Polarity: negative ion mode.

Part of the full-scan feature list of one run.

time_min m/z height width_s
18.23 482.727 6.1e0 5
18.25 152.894 2.4e1 5
18.26 190.928 4.9e1 17
18.27 656.687 9.6e0 5
18.27 260.865 8.1e0 6
18.27 617.650 6.1e0 6
18.27 318.791 6.1e0 4
18.28 132.868 9.1e0 8
18.30 263.866 4.5e1 9
18.30 145.932 2.3e1 4
18.30 332.787 7.1e0 6
18.31 174.876 2.6e1 4
18.31 162.985 7.1e0 5
18.32 262.858 3.9e1 3
18.32 334.790 2.7e1 5
18.32 496.708 9.1e0 4
18.32 435.728 8.1e0 4
18.34 420.787 1.1e1 5
18.35 137.008 5.3e1 33
18.38 568.693 8.1e0 5
18.39 480.712 1.0e1 3
18.39 290.798 7.1e0 5
18.40 217.865 3.5e1 5
18.40 116.931 1.0e1 7
18.40 160.894 9.6e0 4
18.42 297.825 9.1e0 5
18.43 129.881 1.1e1 2
18.43 183.015 1.7e1 20
18.43 134.863 1.3e1 4
18.43 100.949 6.1e0 5
18.44 263.862 3.0e1 4
18.45 103.918 1.5e1 8
18.45 116.925 1.0e1 6
18.45 568.712 6.3e0 6
18.50 159.895 7.1e0 6
18.51 145.930 1.6e1 10
18.51 150.910 7.1e0 9
18.56 262.860 1.6e1 6
18.56 116.930 1.5e1 4
18.57 453.781 1.0e1 6
18.58 183.019 1.5e1 5
18.58 568.705 6.1e0 6
18.60 263.861 1.8e1 4
18.60 103.923 1.1e1 8
18.60 159.893 6.1e0 3
18.60 190.928 3.0e1 11
18.60 173.874 3.0e1 6
18.60 206.976 9.1e0 5
18.61 174.880 1.6e1 5
18.62 218.864 1.8e1 12
18.65 136.874 7.1e0 6
18.66 128.928 6.1e0 5
18.67 217.854 1.8e1 4
18.67 183.016 1.7e1 4
18.68 173.869 2.9e1 11
18.68 262.863 1.0e1 3
18.68 164.895 7.8e0 4
18.69 146.939 2.8e1 17
18.70 103.919 1.4e1 10
18.71 118.990 9.1e0 4
18.71 134.873 8.6e0 2
18.71 278.852 7.1e0 4
18.74 178.984 8.1e0 3
18.74 160.893 8.1e0 5
18.75 262.857 1.4e1 9
18.75 156.895 7.1e0 3
18.75 105.938 6.1e0 6
18.76 115.921 7.1e0 5
18.76 217.861 2.1e1 7
18.78 152.898 1.4e1 5
18.78 145.933 1.4e1 3
18.78 134.864 1.1e1 5
18.78 150.915 1.1e1 5
18.82 102.949 4.1e1 20
18.82 190.926 2.4e1 5
18.83 218.863 1.3e1 2
18.83 105.936 6.4e0 4
18.84 263.862 1.3e1 4
18.84 136.861 7.1e0 4
18.85 100.937 1.1e1 4
18.85 101.946 6.1e0 4
18.86 206.968 1.2e1 6
18.88 160.891 1.1e1 9
18.93 469.765 7.1e0 3
18.93 115.917 1.0e1 5
18.94 118.993 9.0e0 13
18.95 101.949 8.1e0 5
18.98 173.872 2.0e1 7
18.98 334.792 6.1e0 4
18.99 174.878 7.6e0 4
19.02 262.863 1.5e1 6
19.04 190.924 2.6e1 8
19.04 116.927 1.7e1 11
19.06 183.015 1.9e1 6
19.06 174.876 1.0e1 3
19.09 173.870 1.9e1 6
19.09 218.868 1.5e1 3
19.09 206.972 1.3e1 7
19.09 160.892 8.1e0 7
19.09 103.918 9.1e0 4
19.10 116.929 1.8e1 6
19.10 352.850 9.1e0 4
19.12 190.927 1.5e1 11
19.12 469.766 6.1e0 3
19.14 134.986 1.2e1 7
19.16 116.931 1.9e1 4
19.17 132.868 7.1e0 4
19.19 183.011 1.3e1 4
19.20 469.774 1.1e1 4
19.20 103.920 1.1e1 4
19.22 173.868 2.0e1 6
19.22 174.878 9.9e0 7
19.22 352.841 7.1e0 4
19.22 165.910 6.1e0 5
19.22 180.906 6.1e0 4
19.25 100.932 7.1e0 5
19.25 160.892 1.1e1 5
19.25 152.902 8.0e0 3
19.26 134.994 7.8e0 4
19.27 159.896 7.1e0 5
19.29 146.936 1.9e1 8
19.29 134.989 1.1e1 4
19.29 180.897 6.1e0 3
19.30 145.926 9.1e0 5
19.31 118.990 7.1e0 4
19.31 144.895 7.1e0 3
19.33 134.986 7.1e0 6
19.35 183.010 1.3e1 6
19.36 159.891 7.1e0 5
19.37 152.895 1.0e1 4
19.37 263.862 1.0e1 8
19.38 117.928 6.1e0 3
19.42 162.987 1.3e1 4
19.42 172.863 7.1e0 4
19.46 100.931 6.8e0 2
19.47 145.932 1.1e1 5
